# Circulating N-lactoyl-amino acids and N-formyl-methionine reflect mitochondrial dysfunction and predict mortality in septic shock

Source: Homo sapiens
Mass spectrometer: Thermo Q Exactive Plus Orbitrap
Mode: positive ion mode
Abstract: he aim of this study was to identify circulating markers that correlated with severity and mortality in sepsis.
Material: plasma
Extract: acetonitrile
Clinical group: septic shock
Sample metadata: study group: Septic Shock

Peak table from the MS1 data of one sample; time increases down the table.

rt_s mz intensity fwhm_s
120 300.202 8.4e5 13
120 235.058 4.0e5 19
120 200.103 1.3e5 13
120 261.131 5.5e4 8
121 388.254 5.8e5 16
121 432.280 3.2e5 18
121 258.089 2.2e5 12
121 101.071 1.6e5 14
121 165.066 8.4e4 13
121 213.076 8.3e4 18
121 227.175 7.6e4 12
121 133.086 7.0e4 11
121 206.139 6.1e4 8
121 89.060 6.0e4 11
121 217.107 5.5e4 29
122 243.182 5.1e5 12
122 151.097 3.6e5 12
122 276.144 2.8e5 21
122 230.186 2.2e5 12
122 143.118 2.0e5 13
122 125.071 1.6e5 31
122 186.126 1.1e5 13
122 585.268 9.4e4 24
122 296.135 8.9e4 12
122 173.129 8.8e4 12
122 290.160 8.0e4 33
122 564.359 8.0e4 17
122 96.044 7.5e4 20
122 284.179 6.5e4 10
122 223.084 5.9e4 7
122 197.117 4.9e4 21
123 126.091 1.0e6 13
123 168.123 9.9e4 10
123 259.154 5.4e4 11
123 101.060 5.0e4 14
125 125.107 3.7e5 13
125 207.110 3.2e5 13
125 212.118 2.8e5 18
125 226.180 1.6e5 20
125 97.040 1.1e5 20
